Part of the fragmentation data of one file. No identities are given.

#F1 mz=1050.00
[62.0000,56] | [74.0000,98] | [75.0000,100] | [153.0000,33] | [156.0000,29] | [237.0000,38] | [269.0000,23] | [376.0000,23] | [470.0000,34] | [472.0000,44]

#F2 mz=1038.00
[174.0000,99] | [278.0000,68] | [340.0000,33] | [342.0000,67] | [344.0000,41] | [434.0000,22] | [436.0000,95] | [437.0000,24] | [438.0000,100] | [439.0000,20]

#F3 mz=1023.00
[62.0000,24] | [64.0000,22] | [69.0000,100] | [93.0000,35] | [96.0000,23] | [108.0000,27] | [137.0000,46] | [140.0000,64] | [172.0000,88] | [174.0000,89]

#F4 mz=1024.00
[62.0000,31] | [63.0000,62] | [64.0000,36] | [65.0000,36] | [74.0000,39] | [93.0000,65] | [97.0000,31] | [117.0000,19] | [172.0000,100] | [174.0000,93]

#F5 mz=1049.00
[92.0000,57] | [109.0000,53] | [254.0000,47] | [330.0000,55] | [332.0000,67] | [347.0000,75] | [349.0000,66] | [401.0000,48] | [403.0000,100] | [405.0000,75]

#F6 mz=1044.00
[121.0000,57] | [133.0000,50] | [135.0000,46] | [332.0000,59] | [347.0000,96] | [349.0000,80] | [358.0000,52] | [360.0000,47] | [403.0000,100] | [405.0000,77]

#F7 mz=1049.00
[74.0000,55] | [85.0000,64] | [101.0000,85] | [124.0000,100] | [128.0000,52] | [234.0000,58] | [347.0000,94] | [349.0000,75] | [403.0000,77] | [405.0000,58]

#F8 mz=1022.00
[143.0000,50] | [300.0000,34] | [340.0000,44] | [341.0000,32] | [342.0000,55] | [343.0000,46] | [376.0000,51] | [378.0000,100] | [380.0000,78] | [382.0000,37]

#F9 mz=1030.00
[120.0000,64] | [133.0000,63] | [153.0000,59] | [342.0000,76] | [343.0000,80] | [344.0000,74] | [378.0000,100] | [380.0000,78] | [413.0000,60] | [415.0000,59]

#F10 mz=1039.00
[68.0000,51] | [76.0000,34] | [89.0000,36] | [146.0000,68] | [147.0000,100] | [192.0000,34] | [197.0000,40] | [211.0000,34] | [228.0000,32] | [238.0000,53]

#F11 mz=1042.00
[68.0000,100] | [204.0000,8] | [235.0000,8] | [237.0000,47] | [239.0000,19] | [241.0000,11] | [270.0000,56] | [272.0000,85] | [274.0000,75] | [276.0000,31]

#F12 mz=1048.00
[87.0000,72] | [99.0000,49] | [100.0000,58] | [108.0000,100] | [113.0000,62] | [115.0000,57] | [153.0000,51] | [164.0000,74] | [187.0000,38] | [298.0000,44]

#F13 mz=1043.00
[77.0000,39] | [84.0000,33] | [85.0000,100] | [111.0000,23] | [117.0000,52] | [122.0000,22] | [130.0000,33] | [141.0000,41] | [408.0000,30] | [410.0000,28]

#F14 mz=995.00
[70.0000,20] | [71.0000,100] | [73.0000,14] | [131.0000,33] | [215.0000,14] | [238.0000,16] | [360.0000,14] | [375.0000,16] | [429.0000,14] | [430.0000,14]

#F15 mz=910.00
[85.0000,100] | [94.0000,9] | [95.0000,9] | [104.0000,12] | [105.0000,30] | [107.0000,17] | [119.0000,20] | [131.0000,35] | [143.0000,10] | [238.0000,10]

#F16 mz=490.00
[85.0000,27] | [109.0000,30] | [316.0000,24] | [318.0000,17] | [358.0000,80] | [360.0000,100] | [395.0000,29] | [397.0000,28] | [430.0000,18] | [432.0000,19]

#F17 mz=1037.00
[100.0000,100] | [106.0000,48] | [118.0000,49] | [164.0000,42] | [316.0000,46] | [395.0000,73] | [397.0000,72] | [399.0000,38] | [430.0000,39] | [432.0000,45]

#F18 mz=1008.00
[63.0000,25] | [75.0000,29] | [150.0000,66] | [185.0000,22] | [220.0000,100] | [222.0000,69] | [243.0000,30] | [245.0000,31] | [334.0000,38] | [336.0000,47]

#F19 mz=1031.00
[169.0000,100] | [290.0000,6]

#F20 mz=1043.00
[164.0000,34] | [201.0000,52] | [212.0000,20] | [246.0000,25] | [267.0000,100] | [288.0000,12] | [325.0000,17] | [336.0000,36] | [404.0000,15] | [406.0000,15]

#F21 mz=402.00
[102.0000,19] | [103.0000,7] | [129.0000,10] | [130.0000,11] | [173.0000,100] | [174.0000,11] | [175.0000,69] | [176.0000,11] | [177.0000,12] | [185.0000,21]

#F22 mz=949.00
[254.0000,40] | [256.0000,35] | [288.0000,77] | [290.0000,100] | [292.0000,54] | [327.0000,22] | [358.0000,36] | [360.0000,84] | [362.0000,74] | [364.0000,42]

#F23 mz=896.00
[82.0000,11] | [85.0000,14] | [115.0000,100] | [116.0000,6] | [117.0000,32] | [128.0000,7] | [150.0000,36] | [152.0000,16] | [163.0000,6] | [171.0000,6]

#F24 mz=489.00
[179.0000,21] | [207.0000,29] | [356.0000,22] | [358.0000,45] | [360.0000,34] | [426.0000,32] | [428.0000,88] | [430.0000,100] | [432.0000,63] | [434.0000,25]

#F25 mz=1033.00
[97.0000,38] | [131.0000,39] | [133.0000,67] | [322.0000,50] | [324.0000,68] | [326.0000,46] | [392.0000,43] | [394.0000,60] | [396.0000,100] | [398.0000,42]

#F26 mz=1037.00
[109.0000,32] | [145.0000,68] | [169.0000,61] | [170.0000,79] | [171.0000,46] | [201.0000,30] | [338.0000,60] | [340.0000,100] | [342.0000,70] | [344.0000,29]

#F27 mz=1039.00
[70.0000,65] | [82.0000,71] | [83.0000,100] | [84.0000,55] | [93.0000,39] | [97.0000,76] | [98.0000,59] | [111.0000,45] | [447.0000,40] | [449.0000,42]

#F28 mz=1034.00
[62.0000,22] | [164.0000,60] | [166.0000,51] | [201.0000,94] | [202.0000,13] | [203.0000,47] | [214.0000,100] | [215.0000,10] | [229.0000,10] | [243.0000,30]

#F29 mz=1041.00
[91.0000,88] | [95.0000,46] | [131.0000,48] | [142.0000,57] | [143.0000,94] | [165.0000,80] | [167.0000,46] | [178.0000,90] | [179.0000,100] | [203.0000,55]

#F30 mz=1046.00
[63.0000,52] | [117.0000,76] | [128.0000,100] | [129.0000,83] | [133.0000,58] | [209.0000,57] | [320.0000,76] | [322.0000,96] | [324.0000,51] | [372.0000,65]

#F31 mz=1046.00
[62.0000,28] | [85.0000,81] | [101.0000,39] | [102.0000,32] | [104.0000,100] | [110.0000,75] | [111.0000,59] | [136.0000,43] | [309.0000,67] | [311.0000,63]

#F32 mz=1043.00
[85.0000,74] | [89.0000,73] | [95.0000,97] | [110.0000,58] | [121.0000,55] | [155.0000,66] | [157.0000,68] | [315.0000,56] | [317.0000,100] | [319.0000,72]

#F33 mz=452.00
[73.0000,48] | [98.0000,19] | [220.0000,30] | [222.0000,17] | [290.0000,24] | [292.0000,36] | [324.0000,61] | [326.0000,100] | [328.0000,67] | [330.0000,21]

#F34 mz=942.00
[100.0000,15] | [149.0000,12] | [150.0000,40] | [151.0000,12] | [220.0000,77] | [222.0000,49] | [290.0000,74] | [292.0000,100] | [294.0000,51] | [296.0000,10]

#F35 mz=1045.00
[316.0000,14] | [358.0000,100] | [393.0000,38] | [395.0000,83] | [397.0000,68] | [399.0000,30] | [428.0000,21] | [430.0000,48] | [432.0000,50] | [434.0000,27]
